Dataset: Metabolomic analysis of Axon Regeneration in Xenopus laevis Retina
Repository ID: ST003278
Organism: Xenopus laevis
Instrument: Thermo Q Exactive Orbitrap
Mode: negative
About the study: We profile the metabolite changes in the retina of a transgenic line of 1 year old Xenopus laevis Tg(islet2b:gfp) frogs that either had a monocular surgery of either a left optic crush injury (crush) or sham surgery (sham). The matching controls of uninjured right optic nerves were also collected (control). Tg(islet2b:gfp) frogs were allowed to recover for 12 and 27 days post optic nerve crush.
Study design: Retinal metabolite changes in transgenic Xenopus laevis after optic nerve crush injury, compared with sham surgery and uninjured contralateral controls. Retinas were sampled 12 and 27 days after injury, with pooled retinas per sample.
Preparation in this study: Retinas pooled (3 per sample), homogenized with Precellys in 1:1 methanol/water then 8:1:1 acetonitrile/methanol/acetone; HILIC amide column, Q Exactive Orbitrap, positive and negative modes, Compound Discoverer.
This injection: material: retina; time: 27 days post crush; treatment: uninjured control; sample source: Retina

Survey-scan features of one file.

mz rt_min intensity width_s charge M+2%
172.0933 2.19 4.4e3 10 - -
100.9026 2.19 4.1e3 17 - -
203.8439 2.19 4.1e3 16 - -
408.1792 2.19 4.1e3 21 - -
384.1607 2.19 4.1e3 10 - -
171.8702 2.19 3.9e3 16 - -
90.9927 2.19 3.8e3 6 - -
161.8643 2.19 3.7e3 15 - -
423.2227 2.19 3.6e3 14 - -
350.0081 2.19 3.6e3 7 - -
113.0015 2.19 3.6e3 7 - -
395.1757 2.19 3.5e3 18 - -
348.0103 2.19 3.4e3 15 - -
156.8725 2.19 3.4e3 8 - -
119.9458 2.19 3.3e3 8 - -
279.0559 2.19 3.1e3 23 - -
297.1531 2.19 2.9e3 9 - -
253.7726 2.19 2.8e3 10 - -
409.1916 2.19 2.8e3 9 - -
179.8410 2.19 2.7e3 10 - -
156.9956 2.19 2.6e3 8 - -
333.9946 2.19 2.3e3 10 - -
335.9922 2.19 2.3e3 5 - -
172.0834 2.21 2.3e4 8 - -
235.9259 2.21 1.9e4 7 - -
172.0838 2.21 1.8e4 10 - -
174.0939 2.21 1.5e4 16 - -
315.7341 2.21 5.4e3 9 - -
156.8766 2.21 5.3e3 14 - -
194.9237 2.21 4.5e3 7 - -
221.7945 2.21 3.9e3 7 - -
311.9557 2.21 3.9e3 15 - -
325.8333 2.21 3.6e3 8 - -
337.0814 2.21 3.4e3 12 - -
177.8440 2.21 3.2e3 9 - -
254.0121 2.21 3.0e3 18 - -
131.0353 2.21 2.9e3 10 - -
452.9230 2.21 2.9e3 7 - -
124.9539 2.21 2.9e3 18 - -
87.7158 2.21 2.5e3 6 - -
222.7973 2.21 2.5e3 12 - -
245.9473 2.21 2.4e3 22 - -
308.1713 2.21 2.3e3 15 - -
212.8816 2.21 2.3e3 12 - -
181.8600 2.23 4.7e3 18 - -
164.0040 2.25 4.1e4 13 - -
84.9499 2.25 2.4e4 8 - -
248.8024 2.25 1.3e4 26 - -
222.8035 2.25 8.0e3 13 1 -
179.8631 2.25 6.2e3 46 - -
436.0714 2.25 4.9e3 13 - -
288.0878 2.25 4.9e3 15 - -
182.8098 2.25 3.9e3 7 - -
296.9975 2.25 3.2e3 8 - -
132.8720 2.25 3.1e3 14 - -
158.8743 2.25 3.0e3 9 - -
197.9627 2.25 3.0e3 7 - -
321.9763 2.25 2.9e3 8 - -
94.0034 2.25 2.9e3 7 - -
308.7695 2.25 2.9e3 9 - -
261.1439 2.25 2.5e3 8 - -
167.0046 2.25 2.4e3 12 - -
220.0999 2.25 2.4e3 7 - -
220.0982 2.25 2.4e3 22 - -
310.7334 2.26 2.2e4 28 - -
789.4398 2.26 2.2e3 7 - -
312.7313 2.28 3.8e4 27 - -
68.9944 2.28 3.0e4 5 - -
314.7290 2.28 2.6e4 26 - -
224.8032 2.28 1.3e4 8 - -
160.8669 2.28 8.5e3 39 - -
231.8291 2.28 6.2e3 63 - -
189.8918 2.28 3.1e3 9 - -
178.8797 2.33 2.8e4 4 - -
144.9908 2.33 2.7e4 4 - -
248.9731 2.33 2.6e3 24 - -
512.2953 2.35 3.2e3 18 - -
107.9926 2.38 3.9e4 4 - -
84.9499 2.38 3.2e4 4 - -
135.9699 2.38 2.0e4 7 - -
138.0046 2.38 1.1e4 13 - -
195.8054 2.38 3.9e3 9 - -
189.8574 2.40 4.4e4 7 - -
68.9944 2.40 3.1e4 8 - -
144.9908 2.40 3.0e4 6 - -
248.9604 2.40 2.3e4 3 - -
178.9766 2.40 2.2e4 13 - -
197.9225 2.40 4.2e3 64 - -
197.8015 2.40 4.0e3 7 - -
156.8726 2.40 3.3e3 5 - -
288.0876 2.40 2.8e3 15 - -
223.0020 2.40 2.7e3 41 - -
131.0351 2.40 2.3e3 9 - -
189.8916 2.44 2.9e3 7 - -
180.9724 2.45 4.3e4 4 - -
137.0082 2.45 4.2e4 4 - -
129.9748 2.45 1.8e4 4 - -
316.9480 2.45 1.3e4 4 - -
134.8673 2.45 7.8e3 4 - -
145.9487 2.45 2.7e3 8 - -
400.9095 2.45 2.6e3 17 - -
118.9913 2.47 2.2e3 23 - -
112.9963 2.47 2.2e3 12 - -
159.8685 2.52 4.8e4 12 - -
68.9944 2.52 3.7e4 7 - -
178.8797 2.52 3.6e4 10 - -
144.9908 2.52 3.2e4 5 - -
137.0081 2.52 2.5e4 3 - -
186.0013 2.52 2.4e4 14 - -
172.0834 2.52 2.0e4 14 - -
105.9592 2.52 1.9e4 5 - -
156.0558 2.52 1.3e4 8 - -
433.2359 2.52 7.6e3 26 - -
121.9120 2.52 5.9e3 35 - -
228.7985 2.52 4.3e3 9 - -
134.8586 2.52 4.3e3 12 - -
308.1714 2.52 3.7e3 8 - -
172.0639 2.52 3.1e3 16 - -
132.8637 2.54 7.3e3 28 - -
107.9927 2.58 3.0e4 9 - -
102.9556 2.58 1.3e4 6 - -
130.9556 2.58 6.0e3 10 - -
384.1607 2.58 3.8e3 10 - -
87.7133 2.58 2.8e3 7 - -
472.0385 2.58 2.8e3 12 - -
182.8994 2.58 2.3e3 22 - -
233.1123 2.58 2.2e3 6 - -
139.0009 2.59 5.2e4 24 - -
178.8797 2.59 3.7e4 4 - -
298.9431 2.59 2.2e4 58 - -
309.9585 2.59 2.1e4 12 - -
172.0911 2.59 1.9e4 16 - -
105.9592 2.59 1.8e4 4 - -
190.9999 2.59 1.8e4 24 - -
220.8139 2.59 1.7e4 18 - -
172.0903 2.59 1.6e4 9 - -
218.8168 2.59 1.6e4 13 - -
137.0081 2.59 1.5e4 5 - -
226.8014 2.59 1.1e4 7 - -
362.9699 2.59 8.6e3 34 - -
443.6784 2.59 7.7e3 8 - -
267.7482 2.59 6.8e3 29 - -
438.2435 2.59 6.3e3 15 - -
222.8112 2.59 6.3e3 6 - -
437.6874 2.59 5.7e3 7 - -
275.8243 2.59 5.1e3 13 - -
405.2047 2.59 4.9e3 8 - -
180.8757 2.59 4.6e3 12 - -
234.7615 2.59 3.9e3 13 - -
409.1917 2.59 3.8e3 7 - -
296.9975 2.59 3.5e3 20 - -
419.0845 2.59 3.3e3 22 - -
172.0779 2.59 3.2e3 15 - -
131.0352 2.59 2.9e3 10 - -
172.0652 2.59 2.4e3 8 - -
115.0025 2.61 3.8e3 14 - -
212.8815 2.61 2.5e3 25 - -
144.9908 2.63 3.9e4 10 - -
68.9944 2.63 3.7e4 8 - -
259.0011 2.63 1.4e4 59 - -
228.9938 2.63 1.2e4 18 - -
165.9022 2.63 6.0e3 20 - -
181.8601 2.63 5.8e3 24 - -
214.8326 2.63 5.3e3 29 - -
595.3258 2.63 4.5e3 8 - -
87.7187 2.63 2.4e3 20 - -
159.8686 2.65 5.5e4 7 - -
128.9586 2.65 3.8e4 7 - -
135.9700 2.65 2.5e4 13 - -
224.8033 2.65 2.2e4 12 - -
180.8779 2.65 2.1e4 23 - -
189.9310 2.65 2.0e4 9 - -
231.0708 2.65 1.2e4 19 - -
146.9074 2.65 1.1e4 27 - -
231.9316 2.65 1.1e4 7 - -
148.9055 2.65 6.5e3 18 - -
181.8992 2.65 5.4e3 14 - -
140.9118 2.65 3.6e3 21 - -
131.0351 2.65 3.3e3 4 - -
160.9944 2.65 3.1e3 13 - -
423.2228 2.65 2.9e3 31 - -
250.8002 2.65 2.8e3 10 - -
161.8644 2.65 2.7e3 14 - -
210.9001 2.65 2.6e3 42 - -
504.7111 2.65 2.5e3 7 - -
253.7726 2.65 2.4e3 14 - -
172.0740 2.65 2.3e3 9 - -
132.9077 2.65 2.2e3 10 - -
132.8637 2.66 1.3e4 5 - -
287.1515 2.66 5.3e3 23 - -
87.7162 2.66 5.1e3 13 - -
789.4516 2.66 4.9e3 14 - -
87.7161 2.66 4.7e3 6 - -
138.9058 2.66 4.0e3 18 - -
172.1476 2.66 3.0e3 15 - -
87.7130 2.66 2.6e3 22 - -
258.0551 2.66 2.4e3 9 - -
325.8334 2.66 2.4e3 10 - -
169.8343 2.70 3.3e3 8 - -
162.8653 2.72 4.1e3 21 - -
